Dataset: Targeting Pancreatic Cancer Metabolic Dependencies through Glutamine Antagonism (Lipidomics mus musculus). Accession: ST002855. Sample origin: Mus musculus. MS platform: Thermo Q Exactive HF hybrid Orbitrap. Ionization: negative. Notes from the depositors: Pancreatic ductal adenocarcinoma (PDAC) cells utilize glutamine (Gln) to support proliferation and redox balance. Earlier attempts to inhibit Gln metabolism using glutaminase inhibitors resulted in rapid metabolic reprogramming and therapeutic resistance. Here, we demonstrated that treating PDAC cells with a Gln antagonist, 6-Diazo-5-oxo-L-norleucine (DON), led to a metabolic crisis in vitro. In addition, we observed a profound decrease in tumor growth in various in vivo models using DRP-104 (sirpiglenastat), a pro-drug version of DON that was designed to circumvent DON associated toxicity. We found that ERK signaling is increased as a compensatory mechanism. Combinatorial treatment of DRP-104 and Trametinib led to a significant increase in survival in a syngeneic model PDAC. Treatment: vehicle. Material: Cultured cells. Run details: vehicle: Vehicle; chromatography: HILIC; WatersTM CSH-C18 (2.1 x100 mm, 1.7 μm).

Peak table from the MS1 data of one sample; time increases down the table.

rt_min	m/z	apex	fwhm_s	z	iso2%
14.05	712.5292	1.1e5	6	-	-
14.05	876.6119	1.0e5	6	-	-
14.07	826.5977	1.5e5	7	1	-
14.07	725.5327	1.4e5	6	-	-
14.12	716.5242	3.0e6	6	1	11
14.12	798.5273	3.1e5	6	1	12
14.12	736.5295	2.3e5	6	1	-
14.12	686.5134	2.0e5	6	1	-
14.12	738.5457	1.6e5	6	1	-
14.12	791.6291	1.1e5	6	-	-
14.12	801.5020	1.1e5	7	-	-
14.15	766.5396	7.1e6	6	1	12
14.15	848.5427	6.3e5	6	1	13
14.15	750.5448	2.8e5	7	1	-
14.15	851.5173	1.3e5	6	-	-
14.15	824.4985	1.2e5	4	-	-
14.15	891.5975	1.1e5	8	1	17
14.15	930.5463	9.7e4	4	1	-
14.15	625.5163	8.7e4	6	1	-
14.15	856.6078	7.8e4	8	1	12
14.17	742.5400	5.1e6	6	1	12
14.17	824.5430	5.0e5	6	1	12
14.17	792.5554	4.3e5	6	1	14
14.17	365.2673	1.9e5	328	1	-
14.17	827.5177	1.2e5	6	1	-
14.17	800.4985	9.2e4	7	-	-
14.17	906.5462	9.2e4	6	1	-
14.17	508.3492	8.7e4	25	1	-
14.17	810.5278	8.5e4	7	1	13
14.19	776.5813	5.4e5	7	1	-
14.19	878.6290	1.8e5	6	1	-
14.21	726.5453	4.3e5	8	1	11
14.24	598.5171	6.9e5	7	1	7
14.24	595.5425	3.5e5	7	1	9
14.24	688.5293	2.8e5	6	1	8
14.24	880.6443	2.0e5	6	1	-
14.24	571.4977	1.9e5	7	1	29
14.26	802.5975	2.6e6	6	1	-
14.26	854.6288	4.8e5	8	1	14
14.26	788.5818	3.1e5	7	1	-
14.26	884.6006	2.4e5	7	1	-
14.26	842.5923	1.6e5	9	1	-
14.26	581.5266	1.4e5	7	1	-
14.26	738.5452	1.4e5	6	1	-
14.26	805.5721	1.3e5	6	1	-
14.26	870.5868	1.0e5	6	1	-
14.29	774.5451	1.1e6	6	1	11
14.29	750.5448	6.5e5	7	1	-
14.29	870.6234	3.8e5	6	1	16
14.29	852.6129	2.6e5	6	1	-
14.29	816.5769	2.0e5	7	1	-
14.29	714.5451	1.8e5	6	1	9
14.29	856.5478	9.3e4	6	-	-
14.31	724.5292	7.1e5	6	1	-
14.31	832.6080	6.0e5	7	1	14
14.31	828.6131	5.9e5	12	1	-
14.31	764.5816	3.0e5	5	1	-
14.31	858.6234	2.4e5	8	1	14
14.31	860.6003	2.3e5	6	1	-
14.31	846.5840	1.0e5	6	1	-
14.31	754.5539	9.0e4	6	-	-
14.31	855.6596	8.5e4	5	-	-
14.34	778.5973	2.3e6	6	1	12
14.34	601.5163	1.8e6	6	1	-
14.34	598.5419	1.6e6	6	1	-
14.34	574.4973	9.7e5	6	1	28
14.34	584.5261	7.0e5	6	1	-
14.34	538.5203	3.0e5	6	1	-
14.34	622.5531	1.4e5	6	-	-
14.34	615.5391	8.1e4	62	-	-
14.39	804.6130	1.4e7	6	1	13
14.39	790.5976	1.6e6	6	1	14
14.39	886.6159	1.1e6	6	1	15
14.39	780.5690	4.7e5	6	1	29
14.39	807.5874	4.6e5	8	1	-
14.39	872.6003	4.1e5	6	1	12
14.39	730.5762	2.0e5	6	1	-
14.39	968.6192	1.3e5	8	1	21
14.39	954.6035	1.2e5	9	1	-
14.39	889.5909	1.2e5	8	1	-
14.39	1550.2103	1.1e5	6	1	-
14.39	862.5713	1.1e5	6	1	42
14.39	962.6023	7.9e4	6	1	-
14.41	776.5607	6.5e5	6	1	-
14.41	377.2730	2.9e5	345	1	-
14.44	830.6286	4.6e6	6	1	14
14.44	752.5603	1.2e6	7	1	12
14.44	816.6129	5.0e5	6	1	14
14.44	854.6283	5.0e5	6	1	-
14.44	912.6319	4.0e5	6	1	17
14.44	880.6445	1.8e5	6	1	-
14.44	806.5851	1.7e5	6	-	-
14.44	898.6164	1.5e5	7	1	-
14.44	834.6059	1.0e5	6	1	-
14.44	834.5636	9.1e4	7	1	-
14.46	778.5763	6.3e5	6	1	-
14.49	768.5553	2.6e5	8	1	15
14.51	700.5292	6.7e6	6	1	10
14.51	750.5448	2.1e6	6	1	-
14.51	782.5324	6.3e5	6	1	-
14.51	730.5398	4.7e5	6	1	10
14.51	870.6236	2.6e5	6	1	-
14.51	832.5483	2.0e5	9	1	-
14.51	785.5068	1.8e5	6	1	-
14.51	1263.8309	1.4e5	6	-	-
14.51	896.6393	1.3e5	6	1	-
14.51	758.4876	1.3e5	6	-	-
14.51	864.5356	1.2e5	6	1	-
14.51	768.5169	1.1e5	6	-	-
14.51	763.5248	1.0e5	6	-	-
14.51	756.5552	7.6e4	7	1	-
14.51	381.3737	7.3e4	19	1	-
14.56	726.5450	1.4e6	12	1	-
14.56	808.5483	1.5e5	12	1	-
14.56	792.6133	1.3e5	6	1	-
14.56	676.5290	1.2e5	7	-	-
14.60	820.6074	4.3e5	5	1	-
14.60	829.6449	9.1e4	5	-	-
14.63	702.5448	6.9e6	6	1	10
14.63	817.6447	7.0e5	6	1	-
14.63	784.5479	6.4e5	6	1	14
14.63	787.5226	1.7e5	6	1	-
14.63	740.5605	1.3e5	6	1	-
14.63	760.5035	1.2e5	7	1	29
14.63	866.5511	1.1e5	6	1	-
14.63	770.5323	1.1e5	6	1	-
14.63	765.5405	9.1e4	6	1	-
14.65	728.5604	3.9e6	6	1	11
14.65	752.5603	1.3e6	6	1	13
14.65	778.5762	4.5e5	6	1	-
14.65	810.5638	3.4e5	6	1	14
14.65	599.4896	1.7e5	6	-	-
14.65	834.5641	1.2e5	6	1	-
14.65	766.5760	8.1e4	6	1	-
14.65	813.5386	7.6e4	8	1	-
14.68	846.6235	6.5e6	6	1	15
14.68	869.6758	2.0e6	6	1	17
14.68	872.6387	1.2e6	6	1	15
14.68	832.6084	7.0e5	6	1	14
14.68	928.6266	5.3e5	6	1	14
14.68	849.5978	2.8e5	6	1	11
14.68	822.5797	2.4e5	6	1	31
14.68	914.6112	2.0e5	8	1	-
14.68	855.6598	1.9e5	5	1	-
14.68	951.6791	1.7e5	5	1	18
14.68	858.6235	1.3e5	6	1	14
14.68	794.5710	1.2e5	6	1	19
14.68	954.6418	1.0e5	6	1	12
14.68	675.5210	8.8e4	6	-	-
14.68	1010.6295	7.3e4	6	1	-
14.71	843.6608	1.2e6	8	1	14
14.71	625.5053	7.1e5	6	1	9
14.71	768.5555	5.9e5	6	1	-
14.71	611.4897	1.3e5	6	1	-
14.73	829.6455	1.4e5	6	1	-
14.73	925.6639	1.2e5	8	1	-
14.73	880.6658	9.5e4	4	-	-
14.76	651.5213	6.3e5	7	1	11
14.76	856.6443	1.6e5	8	1	18
14.76	637.5056	1.4e5	7	1	8
14.78	818.6293	3.1e5	8	1	-
14.80	882.6606	7.4e4	5	1	-
14.82	898.6555	7.5e4	9	1	-
14.84	744.5556	5.9e6	6	1	11
14.84	599.5006	1.3e6	4	1	7
14.84	582.5106	9.9e5	4	1	-
14.84	826.5587	6.3e5	6	1	15
14.84	572.4818	4.5e5	4	1	31
14.84	752.5602	2.6e5	6	1	-
14.84	770.5712	2.4e5	6	1	14
14.84	627.5320	2.3e5	6	1	-
14.84	829.5334	2.0e5	6	1	13
14.84	802.5143	1.5e5	6	1	-
14.84	908.5620	1.3e5	6	1	-
14.84	812.5432	1.1e5	6	1	-
14.84	807.5515	1.1e5	6	1	-
14.86	596.5264	2.8e6	4	1	9
14.86	714.5450	2.6e5	6	1	-
14.86	845.6757	1.8e5	6	1	13
14.86	794.5713	9.0e4	4	-	-
14.86	817.6169	8.5e4	7	-	-
14.86	840.6578	7.9e4	6	1	-
14.89	844.6083	1.1e5	7	1	-
14.89	819.6610	1.1e5	6	1	-
14.89	814.6426	1.0e5	6	1	-
14.92	679.5637	1.9e5	7	1	-
14.92	677.5369	8.4e4	14	1	-
14.92	652.5450	7.9e4	5	-	-
14.92	676.5894	7.6e4	5	1	-
14.94	857.6764	4.2e5	7	1	15
14.94	671.5478	2.8e5	5	1	-
14.94	653.5483	1.2e5	5	1	-
14.94	871.6919	1.1e5	12	1	16
14.94	657.5319	8.8e4	5	1	-
14.94	647.5033	8.2e4	5	-	-
14.94	674.5220	7.8e4	5	-	-
14.96	754.5766	3.8e5	5	1	12
14.96	839.6857	1.3e5	7	1	-
14.96	856.6449	1.2e5	7	1	-
14.98	830.6296	4.7e5	6	1	-
